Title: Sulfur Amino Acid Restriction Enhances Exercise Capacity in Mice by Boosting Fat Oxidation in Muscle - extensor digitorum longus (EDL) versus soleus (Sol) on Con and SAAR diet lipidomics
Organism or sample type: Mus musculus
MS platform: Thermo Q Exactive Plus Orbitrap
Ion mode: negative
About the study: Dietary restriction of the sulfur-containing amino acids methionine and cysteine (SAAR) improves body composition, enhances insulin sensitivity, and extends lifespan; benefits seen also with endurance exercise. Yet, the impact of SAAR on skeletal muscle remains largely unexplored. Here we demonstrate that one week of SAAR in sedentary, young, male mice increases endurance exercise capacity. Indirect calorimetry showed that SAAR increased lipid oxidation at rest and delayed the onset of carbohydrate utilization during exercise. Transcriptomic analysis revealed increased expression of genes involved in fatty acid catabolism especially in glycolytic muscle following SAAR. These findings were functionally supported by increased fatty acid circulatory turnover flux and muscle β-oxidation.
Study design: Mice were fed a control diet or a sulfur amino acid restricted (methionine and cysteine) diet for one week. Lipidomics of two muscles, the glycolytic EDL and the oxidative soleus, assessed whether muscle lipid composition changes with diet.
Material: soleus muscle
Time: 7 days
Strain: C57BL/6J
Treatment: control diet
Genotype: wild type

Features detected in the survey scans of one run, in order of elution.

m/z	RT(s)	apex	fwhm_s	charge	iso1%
502.375	493	4.7e5	11	1	36
539.395	493	2.7e5	46	-	-
739.384	493	2.7e5	10	-	-
594.341	493	2.5e5	11	-	-
519.348	493	2.1e5	7	-	-
734.424	493	1.9e5	14	1	72
583.422	493	1.7e5	56	-	-
416.022	493	1.3e5	97	-	-
551.395	493	1.3e5	74	-	-
566.367	494	1.2e6	8	1	30
380.354	494	7.6e5	10	1	32
909.715	494	5.9e5	8	1	54
439.343	494	5.4e5	35	1	25
721.373	494	5.0e5	8	-	-
363.253	494	3.8e5	13	1	32
393.301	494	2.3e5	49	-	-
358.239	494	2.0e5	10	-	-
648.372	494	1.6e5	8	-	-
460.319	494	1.5e5	7	-	-
565.411	494	1.4e5	42	-	-
231.139	494	1.4e5	11	-	-
726.420	494	1.3e5	7	-	-
236.988	496	6.8e5	8	-	-
238.985	496	4.2e5	8	-	-
748.392	496	3.6e5	10	1	36
682.506	496	3.5e5	7	1	60
528.273	496	2.5e5	8	1	33
670.395	496	2.3e5	11	-	-
724.610	496	1.5e5	8	-	-
722.594	496	1.5e5	7	-	-
555.426	496	1.4e5	21	-	-
339.158	497	8.8e5	8	1	18
604.362	497	6.8e5	15	1	27
489.277	497	6.7e5	11	1	33
638.368	497	6.3e5	13	1	34
355.228	497	3.4e5	22	-	-
591.294	497	2.6e5	10	-	-
209.155	497	2.6e5	29	-	-
750.407	497	2.2e5	13	-	-
479.317	497	2.0e5	6	-	-
656.379	497	1.8e5	10	-	-
413.195	497	1.7e5	8	-	-
399.348	497	1.7e5	11	-	-
569.442	497	1.5e5	46	-	-
488.302	497	1.4e5	7	-	-
335.259	497	1.2e5	25	-	-
355.285	498	6.6e5	17	-	-
211.170	500	8.6e5	13	1	18
979.697	500	5.2e5	7	1	50
752.488	500	5.1e5	7	-	-
355.204	500	3.7e5	10	-	-
375.218	500	2.7e5	10	-	-
343.192	500	2.2e5	19	-	-
826.524	500	1.9e5	6	-	-
346.145	500	1.3e5	8	-	-
403.285	500	1.3e5	79	-	-
403.249	500	1.3e5	63	-	-
540.331	501	5.5e5	8	1	40
526.294	501	4.4e5	8	1	36
457.366	501	2.9e5	10	-	-
794.591	501	2.4e5	8	1	46
553.411	501	2.2e5	56	-	-
810.587	501	1.9e5	8	-	-
339.054	501	1.9e5	7	-	-
812.545	501	1.7e5	6	-	-
624.353	501	1.6e5	8	-	-
764.545	501	1.5e5	6	-	-
890.467	501	1.4e5	43	-	-
558.380	501	1.3e5	8	-	-
652.382	501	1.2e5	10	-	-
407.317	503	7.0e5	14	1	33
331.228	503	4.3e5	36	1	24
554.755	503	3.6e5	10	-	-
569.223	503	3.6e5	8	-	-
557.321	503	3.5e5	10	-	-
792.577	503	3.1e5	10	1	43
392.248	503	3.0e5	10	-	-
718.353	503	2.9e5	11	1	45
355.264	503	1.7e5	10	-	-
356.289	503	1.6e5	17	-	-
277.166	504	1.2e6	8	1	11
395.317	504	1.0e6	24	1	27
299.223	504	9.9e5	14	-	-
390.268	504	8.1e5	10	1	18
257.212	504	6.1e5	20	-	-
251.129	504	5.6e5	11	-	-
223.028	504	5.5e5	10	-	-
423.348	504	5.1e5	15	1	18
413.328	504	4.9e5	13	1	25
553.931	504	4.0e5	8	-	-
511.401	504	3.3e5	28	-	-
269.249	504	3.2e5	17	-	-
536.300	504	2.6e5	13	1	44
541.411	504	2.5e5	50	-	-
523.400	504	2.3e5	31	-	-
343.168	504	1.9e5	8	-	-
365.306	504	1.8e5	32	-	-
239.060	504	1.8e5	7	-	-
612.306	504	1.8e5	7	-	-
338.213	504	1.4e5	7	-	-
